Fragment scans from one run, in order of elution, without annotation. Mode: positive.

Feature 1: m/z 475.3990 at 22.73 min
high: 321.3007; 363.3187
mid: 364.3271; 419.2592; 457.4178; 460.4952; 461.4744
low: 209.2124; 322.3964; 345.3189; 376.3513; 377.2712; 390.0208; 391.1116; 458.4080; 459.5561

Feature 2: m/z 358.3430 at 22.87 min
high: 282.2577; 303.2418; 313.0913; 316.2216; 326.2337; 341.3405
mid: 154.1765; 211.1025; 224.0809; 247.0427; 259.1848; 270.1878; 297.2996; 300.3084; 301.0511; 305.2639; 314.9682; 317.1635

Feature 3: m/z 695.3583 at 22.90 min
high: 461.4919; 491.3173; 524.4920; 549.7048; 610.3230; 637.5192; 659.3616; 665.3510; 677.6082; 678.8467; 686.9875; 687.7550
mid: 395.3416; 580.7936; 584.2920; 597.6852; 651.2723; 660.4822

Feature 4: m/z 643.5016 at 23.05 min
high: 460.4929; 531.4278; 557.5593
mid: 378.2861; 475.4263; 490.3953; 501.4291; 504.4541; 530.6517; 558.5320; 559.3272; 585.6448; 587.3672; 613.5455; 615.6375; 625.6254; 626.5909
low: 583.5325

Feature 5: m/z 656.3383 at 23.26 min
high: 638.7040; 639.5094
mid: 497.3983; 571.5184; 593.5504; 597.8497; 611.5514
low: 197.1718; 482.5201; 486.3147; 540.1201; 553.8088; 566.5316; 582.3823; 596.9449; 612.2706; 613.3002; 637.3929

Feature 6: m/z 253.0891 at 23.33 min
high: 95.0851; 108.9264; 109.1003; 116.9681; 123.9277; 128.9541; 168.9839; 196.1710
mid: 98.8831; 103.9396; 122.0793; 133.0437; 166.1390; 195.0412

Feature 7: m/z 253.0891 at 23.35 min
high: 193.0580; 195.0329; 210.9026; 217.1817; 235.1937
mid: 109.0855; 122.9100; 151.1066; 177.0972; 196.1578; 207.2070; 236.1408
low: 113.0881; 129.0015; 135.1074; 137.1152; 165.0988; 168.9921

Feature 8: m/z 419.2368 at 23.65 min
high: 116.9475; 221.0547; 297.1238
mid: 193.0531; 219.0947; 401.3608
low: 127.0213; 167.0336; 181.1216; 245.1519; 275.1743; 317.2600; 323.2207; 341.2515; 361.1850; 363.2178; 374.3431; 402.3026

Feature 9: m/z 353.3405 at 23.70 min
high: 95.0078; 97.1224; 109.0139; 111.0562; 123.0614; 125.1272; 137.1386; 151.0576; 165.1364; 179.1516; 191.1550; 193.2332; 207.2388; 317.3481; 335.4166
mid: 127.1111; 233.2106; 309.3032

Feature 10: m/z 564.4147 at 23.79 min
high: 480.3618; 481.3423; 508.4146; 564.4108
mid: 509.4167; 546.3770; 547.3994
low: 332.2038; 364.2820; 370.8092; 424.1860; 481.9878; 505.5043; 506.2626; 507.5267; 519.7730; 556.5475

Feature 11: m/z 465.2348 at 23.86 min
high: 447.4516
mid: 353.1987; 380.2875; 391.4344; 405.3724; 407.1415; 419.4692; 429.4720; 446.6704; 448.3166; 453.4273
low: 295.2905; 311.3069; 381.3302; 409.0320; 430.3578; 433.4772; 437.3667

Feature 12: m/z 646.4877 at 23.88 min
high: 534.3908; 631.5696
mid: 475.4873; 492.4488; 535.4488; 541.5559; 599.6194; 628.4750; 632.5783
low: 429.3815; 476.4286; 517.3939; 518.4371; 560.8972; 562.2888; 574.5612; 600.5426; 629.5039

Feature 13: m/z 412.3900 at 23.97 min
high: 148.0965; 352.3207
mid: 121.9310; 128.9534; 189.0148; 301.1418; 309.2758; 325.7737; 326.8449; 341.7932; 360.0693; 363.6613; 375.1165; 412.3907
low: 130.0736

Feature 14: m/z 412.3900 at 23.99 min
high: 352.3434; 394.2636
mid: 327.1989; 350.2353; 353.3107; 367.3517; 370.4114; 377.2975; 395.2845
low: 148.0712; 265.2035; 270.3034; 301.1616; 335.1265; 349.3270; 354.1165; 355.2317; 356.9659

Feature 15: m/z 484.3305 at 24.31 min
high: 466.3562
mid: 343.3653; 467.4156
low: 228.2193; 341.3419; 342.3455; 399.2649; 402.4260; 421.4059; 423.4336; 424.3557; 425.2964; 439.3475; 441.2701; 449.4546; 464.4799

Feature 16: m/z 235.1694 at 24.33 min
high: 179.1305; 189.2325; 193.0764; 194.0438
mid: 99.0352; 107.0500; 109.0994; 113.1010; 131.0309; 133.1178; 149.1973; 151.1418; 163.0906; 165.1499; 175.0257; 180.0682; 191.2269; 192.2097

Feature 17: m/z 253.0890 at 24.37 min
high: 193.0419; 195.1163; 211.1030; 217.1274; 235.2125
mid: 122.9743; 136.9248; 151.1391; 169.1568; 175.1487; 179.0436; 181.1415; 197.1685; 210.2663; 236.2554
low: 113.0270; 165.1180; 223.2337

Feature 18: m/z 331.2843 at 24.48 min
high: 98.9839; 177.0906; 191.1030
mid: 107.8556; 108.9749; 135.0789; 141.1622; 148.9305; 164.9191; 253.0865; 313.3391

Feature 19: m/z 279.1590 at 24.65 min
high: 205.0744; 261.2451; 279.1557
mid: 149.0643; 167.0611; 204.2318; 209.2318
low: 95.1140; 125.1680; 169.0157; 172.1038; 203.1396; 221.2793; 235.2603; 237.1354; 243.2142; 245.1226; 262.2353

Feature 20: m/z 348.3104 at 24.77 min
high: 230.1858; 286.3436; 289.1826; 290.1664; 313.2447; 331.3405; 340.3670
mid: 151.0750; 152.1694; 167.1049; 206.8691; 223.2141; 236.2045; 262.9647; 291.8779; 299.1913; 305.2204; 306.3054

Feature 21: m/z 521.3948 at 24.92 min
high: 283.1865; 461.2676; 462.3009; 463.2366; 503.3931; 504.4225
mid: 281.0642; 334.8549; 403.4144; 407.2521; 423.1046; 433.2765; 437.2661; 459.4661; 464.3351; 475.5191; 484.9779; 505.2928

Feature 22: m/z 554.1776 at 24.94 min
high: 535.9263; 536.5587; 537.5224
mid: 195.1054; 449.4570; 473.4801; 478.3473; 493.8784; 509.5161; 519.4434
low: 296.1127; 327.2946; 426.3389; 455.4200; 461.1718; 465.3343; 469.4894; 511.5299

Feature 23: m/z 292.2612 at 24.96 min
high: 151.1192; 166.1279; 208.2059; 232.2071; 235.1456; 247.1795; 274.1699; 275.2307
mid: 130.9408; 135.1027; 144.9895; 160.1675; 161.1219; 169.0481; 206.9730; 218.1190; 233.1665; 251.1008

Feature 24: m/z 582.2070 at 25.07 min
high: 371.1019
mid: 301.3146; 496.7252; 497.4809; 498.3726; 507.9618; 519.3676; 524.4977; 525.9972; 537.3942; 564.5331; 565.4463
low: 302.3147; 303.3697; 325.9111; 491.5324; 538.2629; 563.8087

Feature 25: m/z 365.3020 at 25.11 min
high: 329.3663; 347.3510
mid: 97.0074; 123.1219; 164.0968; 165.1234; 225.0181; 243.2262; 281.1310; 291.1050; 295.1963; 305.2400; 307.0908; 309.2033; 348.3176
low: 263.1142; 283.1089; 301.3325

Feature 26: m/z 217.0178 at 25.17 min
high: 155.1009; 157.0320; 173.1521; 199.1151
mid: 94.9436; 110.9300; 129.0489; 157.9775; 161.1810; 171.0975; 175.0699; 198.2249
low: 115.0190; 120.9240; 133.0018; 137.0721; 189.0986; 215.1478

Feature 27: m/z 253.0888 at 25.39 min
high: 193.0596; 211.1000; 235.1357
mid: 59.0189; 125.0890; 138.1202; 151.0811; 169.1520; 176.9442; 195.1190; 196.1537; 197.2180; 207.1121; 217.2057; 225.1683; 236.2790
low: 153.1624; 189.1153

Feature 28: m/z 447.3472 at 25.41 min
high: 141.0174; 289.1548; 307.2792; 429.3197; 431.2124
mid: 85.0061; 99.0920; 279.2041; 288.3420; 363.2479; 373.3443; 383.3694; 386.7018; 391.3241; 401.4369; 403.9406; 405.4285; 438.7097

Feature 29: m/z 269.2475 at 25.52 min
high: 251.1668
mid: 123.1572; 137.1185; 185.0507; 186.9736; 209.1885; 233.2826; 237.1456; 252.1607
low: 84.9981; 109.0884; 128.9539; 157.1620; 177.1647; 181.1748; 199.1989; 211.1039; 213.1695

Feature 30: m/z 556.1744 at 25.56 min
high: 493.3737; 513.4532; 538.4146; 539.5222; 547.7940; 548.5613
mid: 327.2959; 339.2082; 395.2784; 471.1717; 471.9424; 479.5326; 495.2015; 496.5072; 510.7718; 511.8721; 512.8113; 519.4144

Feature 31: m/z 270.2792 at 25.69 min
high: 159.0723; 197.1101; 225.2454; 253.1638; 254.9609
mid: 70.9515; 119.0343; 128.8536; 137.0107; 187.0411; 193.1929; 201.1342; 211.1327; 212.1347; 215.0458; 229.0565; 235.2436; 254.1163

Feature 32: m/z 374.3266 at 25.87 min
high: 356.3254; 357.2684
mid: 193.1247; 289.2234; 290.1189; 291.2663; 328.3397; 331.2294; 339.2428; 358.0209; 365.2560
low: 109.1423; 137.0034; 246.1826; 251.2203; 253.3036; 333.6794; 342.2632

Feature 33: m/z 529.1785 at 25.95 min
high: 511.5506; 512.3509
mid: 155.1361; 259.1157; 319.2369; 340.2794; 350.9996; 388.4487; 408.4872; 444.3876; 467.4233; 468.8342; 471.3479; 472.0433; 473.3878; 494.5267; 510.7935; 520.8884

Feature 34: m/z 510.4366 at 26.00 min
high: 493.4637
mid: 492.5019; 501.8966
low: 104.0746; 242.2206; 327.3041; 425.2373; 447.3401; 449.3241; 450.3807; 451.3588; 465.5001; 468.5433; 469.3358; 474.6743; 502.5011

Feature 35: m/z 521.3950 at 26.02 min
high: 327.3468; 461.4300; 503.5132; 504.4822
mid: 197.0865; 238.9854; 363.4164; 371.0389; 419.4509; 425.2956; 433.4555; 436.1318; 439.2196; 458.1328; 459.4395; 463.3515; 464.2653; 475.5706

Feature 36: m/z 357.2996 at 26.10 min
high: 247.2657; 265.1730; 283.2596; 339.3848; 340.4174
mid: 122.9967; 149.1504; 259.1680; 265.8252; 269.0667; 271.0197; 281.2386; 287.1770; 301.2307; 313.3183; 314.1689; 316.2589; 321.3561

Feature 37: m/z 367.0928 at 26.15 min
high: 123.1333; 309.0639; 340.1037; 349.2787
mid: 111.1278; 137.0659; 163.1314; 165.0851; 179.1214; 193.1827; 207.2366; 255.1505; 293.2959; 307.2165; 323.1193; 325.3889; 331.3249; 350.4025

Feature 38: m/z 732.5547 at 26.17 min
high: 183.9348
mid: 714.6177; 715.5778
low: 337.6865; 443.2482; 495.2626; 496.3388; 508.4100; 591.8077; 631.5833; 640.6064; 658.7148; 670.4474; 672.2819; 674.3303; 675.4363; 689.6226; 701.5200

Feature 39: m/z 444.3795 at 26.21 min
high: 408.4385; 426.2938; 427.2932; 429.2343; 444.3756
mid: 177.0562; 272.2829; 320.7856; 323.2972; 341.2713; 359.1208; 360.0536; 363.2045; 381.2501; 384.2867; 385.2433; 387.3459; 388.1609

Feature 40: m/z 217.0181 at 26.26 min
high: 155.0213; 157.1090; 172.9705; 199.0018
mid: 83.0060; 111.1086; 115.1361; 158.0158; 161.0801; 175.0217; 189.0487
low: 89.1066; 121.1419; 125.0876; 129.0511; 132.9909; 143.0102; 183.1584

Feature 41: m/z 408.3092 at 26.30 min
high: 221.1024; 249.1333; 250.1477; 266.1088; 362.2874; 363.2863; 390.3003; 391.3270; 406.3295
mid: 220.0830; 222.1266; 294.2436; 327.2712; 334.3498
low: 248.1740; 251.0666; 267.0033; 278.2118

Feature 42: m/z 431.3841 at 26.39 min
high: 98.9839; 208.9529; 312.2976; 431.3901
mid: 95.0855; 128.9537; 210.9502; 311.2947
low: 128.8786; 152.0691; 165.0894; 203.0504; 335.7665; 411.7744

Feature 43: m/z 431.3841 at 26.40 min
high: 173.0151; 244.0456; 312.2554; 320.9116
mid: 131.0113; 163.0734; 191.1460; 209.0785; 226.1512; 228.1886; 311.3380; 318.9894; 343.0020; 413.3320; 415.2128
low: 95.0325; 198.2219; 386.3452

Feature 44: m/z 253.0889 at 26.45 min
high: 193.0761; 195.0701; 210.9488; 217.0609; 235.1944; 236.2348
mid: 98.9655; 128.9866; 137.1376; 138.0965; 168.9064; 175.1373; 177.0454; 179.0989; 196.1376; 207.2045; 223.1782; 225.1313

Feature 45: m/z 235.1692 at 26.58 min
high: 131.1004; 151.1183; 179.1365; 193.0941; 217.1174
mid: 107.0793; 112.9754; 119.1570; 133.0427; 137.0866; 139.1650; 159.1605; 161.0677; 165.0746; 167.0136; 175.0361; 189.1420; 191.1678

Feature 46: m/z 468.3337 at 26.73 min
high: 294.3154; 295.3186; 296.3223; 314.3327
mid: 312.3257; 313.3291; 394.2984; 450.3246; 468.3351
low: 128.9532; 154.1501; 155.0106; 330.3473; 370.1308; 392.2895; 393.2956; 454.0475

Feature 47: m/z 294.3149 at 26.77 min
high: 235.2573; 276.2740; 277.2571
mid: 95.0648; 109.0191; 114.1003; 123.0766; 126.0431; 173.1035; 192.2033; 207.1013; 218.0487; 237.2166; 248.1891; 253.1672; 259.2363; 277.9311; 286.3241

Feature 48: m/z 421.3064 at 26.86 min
high: 376.4036; 403.4226
mid: 154.9883; 207.1263; 227.2044; 239.2791; 249.2397; 262.8535; 277.3051; 303.1319; 333.3833; 345.2581; 375.3648; 377.3533; 378.1752; 385.4648; 404.3991
low: 291.2776

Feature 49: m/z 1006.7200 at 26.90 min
high: 259.1986; 277.1408; 291.1065; 295.2439; 333.1359; 351.2192; 365.3071; 515.4407; 517.5209; 529.5203; 533.4239; 535.4927; 623.5184; 627.6038; 641.5255; 645.5576; 659.6104; 989.5029

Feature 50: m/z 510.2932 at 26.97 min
high: 104.1068; 167.9797; 449.2403; 510.2928
mid: 184.0734
low: 124.9990; 128.9537; 426.3059; 467.2538

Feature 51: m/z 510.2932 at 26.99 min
high: 449.2799
mid: 167.9344; 450.3045; 492.3958; 493.5353
low: 243.0540; 424.9786; 426.3487; 446.6501; 447.3759; 451.4268; 452.4459; 465.4137; 474.4743

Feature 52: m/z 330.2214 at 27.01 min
high: 98.9838; 128.9535; 130.0854; 270.2430; 312.3258
mid: 97.1010; 103.8565; 103.9686; 122.9042; 183.8336; 205.1828; 215.1030; 222.0861; 298.2326

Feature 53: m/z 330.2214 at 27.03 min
high: 253.1516; 270.3377
mid: 123.9614; 203.1431; 207.1102; 212.1323; 245.0339; 251.9870; 254.0102; 255.1108; 256.1630; 271.0609; 285.1742; 286.0611; 287.1879; 288.2951; 289.1326; 293.2487

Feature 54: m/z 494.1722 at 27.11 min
high: 409.1788; 475.4508; 476.4369
mid: 339.4090; 434.3688; 436.2000; 449.6829; 462.4533; 477.5000
low: 209.0396; 244.9920; 338.2310; 364.4234; 376.2845; 417.4278; 431.3620; 433.4740; 458.3810

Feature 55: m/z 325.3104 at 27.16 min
high: 307.2776
mid: 109.1013; 110.9935; 122.9422; 137.0915; 157.0743; 163.1544; 164.9838; 179.1891; 181.1553; 193.0555; 205.1237; 251.1877; 265.0972; 279.2202; 284.3157; 298.2722; 308.3348

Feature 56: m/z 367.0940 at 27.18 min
high: 309.0750; 339.9397; 349.3917
mid: 123.0672; 149.1048; 151.1120; 165.1843; 180.1318; 189.0793; 191.1854; 193.1346; 307.2622; 321.3978; 323.1363; 350.3118
low: 139.0953; 279.2299; 285.1658

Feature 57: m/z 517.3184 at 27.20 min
high: 457.2769; 499.3605; 500.2498
mid: 191.1800; 209.0836; 253.1664; 393.4304; 432.4393; 435.1721; 443.3533; 450.9423; 459.2145; 462.0304; 463.5659; 474.3499; 481.3077; 482.7506; 496.8701

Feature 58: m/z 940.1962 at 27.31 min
high: 340.0051
mid: 163.1486; 164.0523; 181.1608; 182.8856; 315.3818; 559.1277; 626.7485; 772.3517

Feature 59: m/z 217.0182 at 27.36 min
high: 155.0864; 157.0888; 173.1321; 199.0406
mid: 110.9804; 129.1409; 147.1727; 158.0934; 161.1115; 175.2115; 189.0060
low: 113.0251; 114.0018; 119.0166; 129.9337; 135.0078; 175.9516; 176.9298

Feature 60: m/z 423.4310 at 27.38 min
high: 140.0352; 405.4026
mid: 141.0529; 338.9189; 349.4021; 363.3837; 406.3612
low: 123.0436; 301.2862; 335.2233; 338.2560; 350.3326; 364.3571; 365.3272; 378.3147; 382.3463; 387.3383; 407.3792

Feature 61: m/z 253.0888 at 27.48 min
high: 193.0031; 194.9591; 211.0466; 217.1887; 235.1334; 236.1021
mid: 59.0792; 111.1379; 128.9517; 138.1087; 161.2106; 176.9543; 179.2150; 183.0657; 193.8683; 196.1585; 197.1039; 207.2230

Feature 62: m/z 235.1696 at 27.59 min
high: 175.0630; 179.1389; 192.9504; 217.2390
mid: 108.9945; 113.1366; 125.1171; 127.9869; 128.8995; 133.1124; 137.0286; 149.1395; 151.1686; 176.1096; 180.1771; 191.1711; 199.2477; 218.1005

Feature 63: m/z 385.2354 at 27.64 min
high: 324.3263; 385.2318
mid: 109.0641; 128.9539; 217.0088; 287.1235; 367.3383
low: 94.0679

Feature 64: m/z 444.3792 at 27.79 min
high: 109.1009; 128.9535; 134.9202; 187.9956; 195.0802; 207.1227; 223.7919; 255.8519; 263.2578; 274.9101; 296.3310; 300.3235; 311.2949; 425.9635; 426.4298

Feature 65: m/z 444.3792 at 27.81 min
high: 311.3091; 359.1706; 360.1036; 401.1609; 426.4666; 427.4064; 429.1922
mid: 135.1084; 205.2160; 328.3972; 355.1912; 366.1606; 371.3224; 381.0887; 384.3616; 386.1263; 387.1168; 428.3504

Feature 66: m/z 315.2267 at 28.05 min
high: 297.3346; 315.2270
mid: 296.3313
low: 117.0697; 128.9534; 152.2010; 189.1269; 219.9808; 257.8882

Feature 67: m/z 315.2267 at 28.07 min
high: 297.3255
mid: 117.0611; 298.2854
low: 123.0122; 135.0646; 187.0461; 195.1328; 213.1303; 213.8773; 227.2061; 230.9279; 245.2430; 253.0678; 255.2057; 257.1264; 259.2134; 269.2815; 284.8705

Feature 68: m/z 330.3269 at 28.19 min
high: 312.3120; 313.2674
mid: 229.1278; 252.9921; 270.2295
low: 150.1719; 185.1198; 245.2050; 248.1947; 254.0843; 255.0786; 267.2318; 272.1117; 273.1177; 275.1846; 284.8578; 302.1884; 314.2584

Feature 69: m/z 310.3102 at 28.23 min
high: 310.3057
mid: 275.3026; 292.2766; 293.2237
low: 80.9845; 109.0018; 198.1894; 237.1757; 240.2908; 247.2487; 250.0869; 251.1094; 252.2451; 254.2776; 264.3187; 265.1957; 266.3263; 268.1732

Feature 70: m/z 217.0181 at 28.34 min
high: 154.9952; 157.0326; 173.0302; 199.1150
mid: 111.0271; 115.0056; 129.1589; 130.0219; 149.1023; 156.1711; 157.9516; 161.0598; 176.0033; 189.1136
low: 133.0486; 159.0619; 171.1901; 200.2008

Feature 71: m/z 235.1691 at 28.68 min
high: 179.1660; 193.1404; 217.1715
mid: 105.1040; 112.9694; 123.1058; 128.9705; 131.0905; 137.1521; 138.1364; 151.1086; 175.2281; 177.2070; 180.0506; 218.2382
low: 134.0237; 189.0429; 194.0231

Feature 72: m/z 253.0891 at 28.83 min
high: 193.0625; 195.0775; 210.9611; 217.1782; 235.1492
mid: 83.0679; 121.1238; 126.1435; 128.9347; 137.1108; 137.9838; 169.1085; 176.9658; 196.1758; 197.1660; 207.2336; 224.2566; 236.2501

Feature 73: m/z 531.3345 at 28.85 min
high: 361.3456; 457.3005; 475.2997; 487.0757; 513.4668; 514.5374
mid: 405.3757; 410.4632; 433.3948; 441.2929; 443.1449; 449.0541; 450.3365; 454.8927; 471.2263; 473.6724; 495.5641; 499.3416

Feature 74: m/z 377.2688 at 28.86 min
high: 128.9534; 149.0232; 234.9167
mid: 203.9660; 226.7478; 283.8787

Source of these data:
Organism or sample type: Homo sapiens
Instrument: LTQ Orbitrap Velos
Method: lipidomics, positive mode
Material: Calu-3 2B4 cells
Treatment: MERS-CoV expressing RFP infection
Time: 0 hours
Data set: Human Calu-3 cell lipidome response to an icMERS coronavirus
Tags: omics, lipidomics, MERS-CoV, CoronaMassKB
